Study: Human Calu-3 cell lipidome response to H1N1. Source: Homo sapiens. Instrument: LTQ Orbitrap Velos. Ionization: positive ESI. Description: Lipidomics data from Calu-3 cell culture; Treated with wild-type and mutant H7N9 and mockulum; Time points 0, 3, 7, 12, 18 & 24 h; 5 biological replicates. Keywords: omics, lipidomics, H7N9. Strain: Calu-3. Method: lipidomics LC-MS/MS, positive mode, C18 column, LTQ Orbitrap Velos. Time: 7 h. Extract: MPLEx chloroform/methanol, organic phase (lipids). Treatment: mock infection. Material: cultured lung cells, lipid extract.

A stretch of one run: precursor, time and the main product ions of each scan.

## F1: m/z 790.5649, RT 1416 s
[184.134, 5], [315.268, 3], [510.373, 3], [530.286, 4], [535.438, 5], [571.433, 4], [572.443, 3], [585.761, 5], [591.794, 3], [605.611, 100], [628.323, 3], [649.775, 5], [689.563, 3], [692.439, 7], [699.653, 4], [705.507, 6], [710.418, 3], [731.641, 6], [732.421, 3], [734.761, 5], [746.697, 6], [747.385, 5], [748.828, 4], [768.040, 5], [768.836, 3], [772.568, 33], [773.708, 25], [782.148, 3]

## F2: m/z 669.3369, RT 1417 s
[170.117, 2], [181.026, 23], [189.031, 4], [227.047, 3], [245.093, 7], [283.109, 13], [313.120, 33], [339.172, 2], [353.188, 3], [369.182, 100], [383.197, 3], [501.143, 4], [557.205, 48], [613.268, 69], [669.330, 27]

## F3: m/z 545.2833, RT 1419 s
[435.145, 100], [485.366, 4], [486.464, 2], [487.334, 7], [489.251, 3], [502.356, 3], [509.272, 2], [527.277, 9], [528.223, 8]

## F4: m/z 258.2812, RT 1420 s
[58.047, 2], [90.051, 3], [104.043, 3], [145.093, 3], [161.115, 2], [180.100, 5], [180.964, 2], [187.097, 3], [198.139, 4], [199.090, 3], [202.114, 2], [212.262, 3], [216.141, 5], [217.253, 3], [226.194, 10], [229.083, 4], [230.162, 20], [240.176, 100], [241.144, 28]

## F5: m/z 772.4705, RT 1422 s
[184.009, 100], [300.134, 5], [308.074, 4], [336.105, 15], [386.309, 4], [424.449, 5], [434.395, 6], [454.446, 4], [504.381, 8], [518.516, 4], [526.372, 12], [554.321, 58], [581.231, 5], [622.352, 5], [631.609, 4], [674.605, 12], [687.623, 6], [698.343, 4], [699.157, 5], [713.445, 15], [716.453, 5], [726.581, 8], [728.464, 4], [731.798, 8], [737.641, 5], [744.433, 90], [754.321, 17], [755.612, 20]

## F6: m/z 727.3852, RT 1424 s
[261.883, 5], [311.321, 5], [388.422, 5], [445.297, 13], [470.254, 5], [471.212, 5], [484.001, 8], [499.083, 11], [505.533, 5], [527.308, 6], [598.552, 6], [613.545, 7], [618.537, 5], [628.527, 21], [629.638, 15], [655.621, 6], [664.215, 11], [667.421, 100], [668.461, 70], [669.540, 78], [677.413, 6], [683.241, 12], [691.328, 14], [697.026, 8], [708.651, 18], [709.645, 22], [710.367, 10], [717.780, 5]

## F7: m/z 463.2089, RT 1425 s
[207.975, 3], [208.984, 4], [222.977, 3], [223.978, 15], [224.979, 100], [235.205, 3], [459.177, 7], [460.190, 2], [461.193, 23], [463.208, 45]

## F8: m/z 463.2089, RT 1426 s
[235.208, 5], [257.060, 4], [314.250, 2], [333.335, 2], [343.241, 3], [363.259, 2], [403.315, 8], [407.245, 4], [419.678, 3], [421.247, 6], [427.510, 3], [432.456, 6], [443.460, 9], [444.460, 7], [445.370, 30], [446.243, 7], [448.135, 3], [458.268, 2], [459.222, 5], [460.217, 25], [461.214, 100]

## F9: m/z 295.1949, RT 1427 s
[123.089, 11], [125.127, 5], [135.124, 5], [137.179, 3], [139.066, 3], [149.176, 3], [151.183, 5], [179.065, 6], [195.025, 7], [197.132, 4], [205.237, 4], [207.179, 9], [209.142, 7], [211.181, 5], [213.132, 3], [217.144, 11], [219.276, 10], [231.123, 8], [233.265, 5], [235.210, 11], [238.252, 3], [239.201, 4], [249.208, 18], [253.115, 5], [263.162, 13], [267.162, 8], [277.196, 100], [278.148, 5]

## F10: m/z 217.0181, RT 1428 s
[98.975, 2], [101.059, 1], [106.970, 1], [111.044, 7], [114.091, 6], [115.051, 1], [115.123, 1], [119.086, 1], [120.982, 1], [132.145, 1], [133.101, 1], [138.992, 5], [147.117, 1], [155.070, 25], [157.097, 3], [158.013, 4], [161.097, 2], [161.134, 1], [171.116, 1], [173.080, 14], [174.970, 1], [175.053, 1], [175.112, 1], [177.008, 14], [187.004, 3], [189.053, 2], [199.099, 2], [217.018, 100]

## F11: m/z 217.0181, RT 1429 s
[111.105, 3], [114.157, 5], [115.108, 13], [130.014, 4], [143.002, 3], [147.166, 9], [153.046, 4], [155.117, 46], [157.158, 100], [157.945, 16], [161.112, 21], [171.167, 2], [173.039, 85], [175.186, 18], [185.187, 3], [188.133, 2], [189.224, 2], [190.187, 3], [193.131, 4], [199.133, 73], [200.131, 20]

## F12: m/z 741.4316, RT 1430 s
[204.133, 6], [219.114, 18], [220.229, 16], [459.347, 5], [463.263, 6], [475.334, 5], [485.284, 6], [502.968, 5], [521.394, 18], [522.398, 28], [541.334, 5], [547.432, 6], [575.300, 6], [579.519, 6], [587.512, 5], [642.583, 7], [643.689, 6], [656.404, 10], [659.416, 7], [681.576, 100], [682.576, 38], [683.586, 15], [697.506, 7], [710.815, 6], [722.751, 14], [723.507, 39], [724.526, 14], [731.719, 9]

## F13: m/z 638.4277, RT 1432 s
[303.106, 2], [354.167, 2], [380.404, 6], [383.215, 4], [501.590, 2], [519.332, 2], [526.322, 2], [527.225, 2], [579.290, 3], [581.203, 4], [582.252, 22], [583.274, 100], [596.470, 2], [617.896, 3], [621.360, 10], [622.204, 3]

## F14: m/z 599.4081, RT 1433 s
[219.174, 91], [220.177, 100], [221.180, 43], [326.157, 3], [343.148, 5], [344.151, 6], [425.326, 3], [475.375, 3]

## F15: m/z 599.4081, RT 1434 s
[219.073, 82], [220.107, 100], [221.164, 35], [343.193, 3], [404.363, 3], [414.177, 3], [425.233, 4], [525.450, 5], [526.476, 7], [533.052, 2], [539.420, 3], [540.763, 3], [543.378, 4], [580.569, 3], [581.438, 17], [582.345, 51], [590.902, 4]

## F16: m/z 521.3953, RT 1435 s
[98.120, 3], [109.065, 2], [117.070, 8], [164.920, 5], [212.047, 2], [221.992, 8], [222.976, 30], [223.977, 15], [247.971, 10], [264.021, 7], [265.005, 97], [265.016, 100], [283.031, 3], [311.255, 3], [431.049, 5], [437.128, 6], [459.190, 5], [460.192, 9], [461.206, 22], [462.207, 35], [511.353, 2], [511.385, 2], [521.399, 4]

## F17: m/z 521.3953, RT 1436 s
[184.078, 7], [229.040, 8], [242.917, 8], [265.007, 24], [296.327, 6], [297.113, 14], [330.164, 8], [359.309, 10], [385.188, 9], [405.290, 5], [406.484, 17], [415.148, 6], [416.296, 8], [417.147, 36], [434.271, 7], [436.180, 9], [451.340, 13], [461.318, 53], [462.233, 21], [463.120, 10], [471.341, 14], [477.703, 11], [479.270, 12], [485.548, 11], [488.555, 16], [503.317, 100], [504.282, 36], [505.223, 27]

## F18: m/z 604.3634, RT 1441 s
[166.022, 35], [167.026, 7], [168.026, 3], [184.073, 2], [219.174, 15], [220.177, 17], [221.180, 6], [241.156, 2], [242.160, 2], [243.162, 1], [384.189, 7], [385.192, 16], [386.195, 12], [604.362, 100]

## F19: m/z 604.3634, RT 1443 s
[165.932, 49], [167.071, 9], [184.061, 15], [219.174, 4], [220.220, 11], [242.141, 4], [319.321, 4], [384.189, 50], [385.149, 100], [386.171, 85], [439.274, 5], [545.478, 5], [586.346, 9], [587.378, 8]

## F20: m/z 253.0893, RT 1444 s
[95.104, 3], [103.131, 3], [111.112, 2], [123.073, 5], [125.095, 2], [133.159, 3], [137.139, 9], [139.116, 8], [143.062, 2], [153.068, 3], [155.040, 9], [165.094, 3], [168.993, 8], [175.133, 12], [177.093, 8], [183.122, 3], [193.055, 44], [194.067, 5], [195.079, 74], [197.121, 22], [207.134, 10], [210.989, 80], [217.097, 10], [218.000, 4], [225.191, 10], [226.944, 3], [235.139, 100], [236.033, 8]

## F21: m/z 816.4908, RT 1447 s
[184.093, 52], [285.260, 5], [395.318, 14], [415.206, 12], [460.137, 7], [463.230, 10], [510.379, 5], [518.450, 15], [559.501, 15], [560.232, 14], [605.415, 7], [631.631, 36], [633.666, 6], [675.610, 30], [690.553, 10], [717.559, 12], [718.704, 8], [753.448, 6], [757.571, 76], [758.646, 10], [760.391, 7], [772.700, 6], [780.671, 17], [784.504, 22], [786.231, 7], [798.549, 100], [799.490, 15], [807.512, 10]

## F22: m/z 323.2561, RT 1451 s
[109.051, 5], [137.115, 6], [177.105, 4], [179.094, 13], [181.173, 4], [193.100, 5], [195.149, 5], [205.103, 4], [207.093, 5], [209.025, 5], [210.921, 33], [223.110, 11], [225.109, 5], [235.236, 8], [239.188, 4], [245.018, 24], [249.184, 7], [263.189, 38], [265.185, 8], [267.246, 8], [269.282, 6], [278.195, 13], [279.186, 13], [281.025, 9], [304.307, 5], [305.297, 100], [306.314, 29], [321.195, 19]

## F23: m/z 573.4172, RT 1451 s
[109.064, 2], [127.861, 1], [138.905, 1], [146.981, 2], [187.133, 13], [202.043, 1], [215.128, 8], [216.132, 5], [217.132, 3], [230.899, 2], [275.979, 2], [311.294, 19], [312.298, 12], [313.301, 4], [349.945, 1], [366.300, 1], [426.328, 3], [502.358, 1], [506.073, 1], [507.686, 1], [513.221, 1], [573.416, 100]

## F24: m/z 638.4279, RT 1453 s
[184.073, 10], [301.211, 5], [337.023, 6], [393.087, 8], [394.089, 6], [470.119, 2], [525.179, 12], [526.182, 33], [581.240, 14], [582.245, 100]

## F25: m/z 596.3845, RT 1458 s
[108.044, 14], [184.073, 100], [184.963, 16], [185.076, 15], [186.077, 6], [198.979, 4], [199.907, 4], [241.028, 5], [242.234, 4], [297.279, 40], [341.151, 77], [352.076, 3], [385.160, 4], [439.285, 5], [492.931, 4], [542.743, 3], [575.811, 4], [589.990, 4]

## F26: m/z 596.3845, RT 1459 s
[184.067, 15], [184.988, 12], [227.056, 10], [266.205, 3], [269.123, 4], [326.364, 3], [339.292, 4], [341.152, 22], [355.170, 4], [376.215, 3], [412.143, 3], [455.491, 6], [484.187, 5], [492.583, 3], [498.461, 3], [508.785, 7], [510.545, 100], [511.278, 5], [514.254, 3], [535.674, 7], [536.432, 6], [538.407, 4], [540.364, 7], [550.091, 5], [560.354, 7], [578.664, 29], [579.561, 16], [587.390, 5]

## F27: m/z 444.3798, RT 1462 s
[95.108, 16], [184.037, 16], [215.178, 31], [256.258, 49], [270.220, 23], [273.010, 22], [285.278, 38], [294.905, 14], [309.270, 20], [311.245, 19], [325.193, 53], [332.669, 19], [345.194, 17], [348.241, 44], [356.401, 46], [380.393, 20], [383.125, 40], [384.141, 64], [387.159, 17], [398.086, 16], [406.343, 16], [409.443, 14], [412.261, 18], [413.227, 23], [426.072, 100], [427.183, 60], [428.102, 55], [435.507, 46]

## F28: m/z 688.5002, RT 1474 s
[183.975, 12], [343.137, 4], [353.246, 8], [364.262, 4], [385.087, 4], [397.250, 10], [415.238, 11], [431.069, 15], [432.000, 10], [433.076, 16], [483.456, 12], [497.312, 5], [503.452, 23], [505.469, 4], [547.487, 6], [560.332, 4], [603.120, 11], [611.556, 4], [627.391, 5], [628.445, 4], [629.576, 11], [630.463, 4], [633.330, 6], [644.281, 4], [653.517, 31], [670.549, 29], [671.576, 100], [678.978, 4]

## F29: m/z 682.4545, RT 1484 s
[184.118, 15], [265.085, 8], [281.202, 9], [399.975, 10], [425.282, 10], [497.513, 14], [543.161, 9], [550.603, 14], [554.331, 10], [562.428, 9], [580.456, 8], [584.447, 15], [588.336, 18], [597.287, 29], [597.888, 10], [622.326, 38], [623.400, 32], [624.308, 38], [626.211, 9], [627.610, 10], [637.500, 27], [638.469, 24], [646.720, 13], [647.522, 19], [650.386, 21], [664.429, 100], [665.494, 49], [673.533, 19]

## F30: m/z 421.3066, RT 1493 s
[123.066, 4], [155.027, 10], [165.156, 4], [219.206, 5], [237.230, 3], [277.195, 4], [279.281, 7], [294.252, 3], [295.319, 3], [301.375, 3], [309.100, 8], [321.172, 5], [333.360, 5], [343.214, 4], [347.165, 6], [361.226, 19], [362.120, 3], [363.344, 10], [365.394, 5], [375.291, 5], [377.235, 6], [379.350, 11], [385.301, 10], [386.203, 6], [393.418, 7], [403.290, 100], [404.350, 18], [412.694, 6]

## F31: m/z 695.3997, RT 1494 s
[145.999, 2], [184.073, 18], [185.077, 4], [353.187, 21], [438.216, 3], [505.348, 3], [506.350, 6], [525.212, 3], [581.277, 36], [637.341, 100], [695.393, 11]

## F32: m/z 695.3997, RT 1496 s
[637.383, 100]

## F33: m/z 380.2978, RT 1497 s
[212.097, 8], [268.116, 100], [321.288, 5], [324.209, 77], [362.273, 6]

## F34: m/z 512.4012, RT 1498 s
[104.107, 100], [105.110, 34], [106.111, 4], [125.000, 3], [184.073, 15], [185.076, 6], [186.077, 4], [451.248, 3], [512.397, 58]

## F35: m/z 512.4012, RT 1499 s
[105.101, 37], [167.999, 4], [230.099, 5], [283.330, 4], [284.276, 5], [307.293, 5], [320.112, 4], [327.163, 21], [400.062, 5], [407.385, 7], [427.189, 13], [430.388, 5], [434.138, 6], [435.401, 8], [441.209, 5], [449.103, 8], [451.304, 82], [452.374, 18], [453.364, 17], [454.218, 9], [467.417, 4], [468.240, 11], [469.156, 6], [476.434, 8], [480.551, 5], [494.355, 100], [495.451, 99], [503.669, 20]

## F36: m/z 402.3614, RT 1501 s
[98.096, 2], [116.107, 2], [156.138, 15], [174.148, 100], [269.247, 73], [283.263, 15], [384.347, 4], [402.358, 97]

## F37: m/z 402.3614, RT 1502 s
[156.097, 4], [174.092, 51], [269.179, 100], [283.206, 29], [342.349, 3], [356.439, 2], [366.135, 4], [384.308, 26], [385.156, 8]

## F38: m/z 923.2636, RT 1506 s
[477.104, 13], [493.113, 100], [494.130, 2], [671.201, 3], [923.276, 69]

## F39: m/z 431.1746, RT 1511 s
[160.952, 64], [178.950, 13], [208.878, 6], [210.903, 3], [224.948, 34], [243.013, 5], [255.024, 3], [271.270, 3], [279.092, 3], [281.181, 3], [311.239, 100], [312.266, 36], [318.949, 66], [320.877, 60], [335.149, 17], [343.002, 12], [357.023, 5], [375.071, 84], [413.192, 8]

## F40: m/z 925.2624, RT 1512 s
[317.055, 2], [439.032, 3], [477.066, 3], [478.068, 3], [479.063, 32], [493.096, 8], [494.100, 11], [495.095, 100], [497.075, 3], [513.105, 9], [925.263, 47]

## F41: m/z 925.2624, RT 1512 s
[477.121, 3], [478.150, 4], [479.074, 13], [493.128, 31], [494.138, 35], [495.091, 100], [496.154, 2], [673.205, 3]

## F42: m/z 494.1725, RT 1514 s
[104.107, 3], [161.036, 4], [184.073, 4], [224.974, 3], [225.010, 2], [226.971, 4], [299.027, 3], [300.028, 6], [301.025, 4], [304.939, 6], [306.938, 4], [316.022, 3], [316.061, 3], [317.056, 4], [321.334, 2], [334.037, 4], [335.033, 5], [359.081, 3], [384.087, 4], [385.079, 4], [415.145, 6], [416.149, 3], [438.034, 5], [439.031, 10], [477.066, 5], [478.068, 71], [479.063, 100]

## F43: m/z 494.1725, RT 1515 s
[184.063, 8], [235.268, 4], [256.132, 13], [296.250, 4], [315.921, 3], [339.373, 16], [340.290, 7], [355.305, 6], [388.819, 3], [390.310, 5], [409.146, 12], [416.148, 3], [428.122, 3], [430.244, 6], [431.043, 4], [433.819, 24], [435.231, 7], [436.271, 16], [449.438, 9], [450.501, 8], [451.322, 6], [464.167, 3], [467.485, 13], [475.416, 100], [476.361, 68], [477.243, 13], [478.084, 58], [479.184, 8]

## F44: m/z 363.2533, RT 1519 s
[148.988, 28], [161.042, 2], [195.149, 3], [247.041, 100], [265.056, 9], [275.053, 2], [281.190, 3], [289.039, 2], [300.035, 2], [303.138, 7], [304.289, 5], [305.235, 2], [307.184, 10], [313.367, 3], [317.359, 2], [320.062, 3], [327.394, 5], [345.218, 28], [363.258, 50]

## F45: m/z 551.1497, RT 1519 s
[120.982, 3], [138.993, 9], [184.073, 4], [299.021, 5], [373.110, 2], [437.033, 2], [473.161, 2], [477.065, 20], [493.096, 68], [511.107, 8], [551.149, 100]

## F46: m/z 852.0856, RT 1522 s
[184.072, 4], [422.349, 4], [556.182, 3], [570.918, 5], [592.491, 4], [625.406, 6], [645.832, 6], [666.830, 4], [667.694, 4], [668.670, 3], [669.630, 5], [749.516, 6], [753.707, 10], [754.632, 12], [764.546, 15], [791.632, 8], [792.666, 25], [793.725, 60], [794.407, 5], [801.138, 5], [807.541, 4], [809.783, 11], [815.621, 4], [820.117, 3], [824.683, 4], [833.732, 23], [835.070, 100], [843.519, 5]

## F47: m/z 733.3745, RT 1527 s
[183.984, 100], [338.993, 4], [364.323, 3], [369.240, 3], [484.260, 3], [496.292, 5], [513.223, 3], [532.151, 3], [545.329, 3], [547.429, 5], [563.455, 3], [573.839, 3], [575.516, 3], [591.103, 3], [600.580, 3], [604.456, 5], [630.324, 4], [648.154, 11], [673.359, 9], [674.315, 4], [675.121, 7], [677.465, 5], [697.408, 4], [700.465, 2], [714.894, 12], [715.533, 13], [716.501, 7], [724.421, 6]

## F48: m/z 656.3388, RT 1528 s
[257.203, 8], [311.171, 11], [315.325, 13], [330.039, 9], [372.984, 40], [399.222, 11], [468.523, 10], [480.369, 9], [494.500, 9], [534.519, 14], [536.598, 9], [541.393, 30], [571.132, 24], [582.367, 8], [593.595, 12], [596.273, 19], [597.317, 97], [598.317, 21], [599.015, 14], [600.291, 23], [606.209, 10], [612.188, 8], [621.185, 21], [626.149, 31], [638.199, 31], [639.407, 100], [643.233, 19], [647.167, 25]

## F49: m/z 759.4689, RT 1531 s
[183.992, 14], [217.054, 11], [219.108, 19], [281.044, 3], [468.191, 30], [503.288, 2], [504.225, 4], [524.240, 100], [524.894, 3], [564.484, 2], [574.249, 3], [605.687, 6], [629.071, 4], [630.236, 69], [686.172, 23], [699.362, 2], [741.684, 7], [742.509, 9]

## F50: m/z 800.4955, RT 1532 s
[184.113, 100], [390.283, 9], [508.276, 9], [532.636, 8], [593.546, 15], [607.062, 9], [615.628, 9], [617.577, 12], [641.923, 7], [644.502, 10], [661.542, 9], [674.537, 8], [689.371, 8], [702.291, 8], [704.313, 9], [709.609, 10], [718.545, 10], [726.646, 11], [740.400, 12], [741.613, 21], [742.382, 8], [754.585, 7], [757.555, 15], [764.452, 21], [767.392, 16], [768.646, 21], [782.500, 65], [783.562, 28]

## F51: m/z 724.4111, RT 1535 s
[184.112, 43], [364.257, 20], [377.880, 21], [483.510, 29], [533.380, 31], [569.408, 29], [592.701, 19], [599.696, 23], [600.605, 23], [602.317, 21], [612.568, 20], [625.568, 98], [626.653, 73], [634.415, 22], [663.401, 34], [664.471, 29], [665.493, 38], [666.637, 79], [668.858, 32], [677.651, 26], [678.724, 23], [680.529, 24], [681.637, 52], [692.828, 36], [694.393, 21], [705.452, 35], [706.521, 81], [707.595, 100]
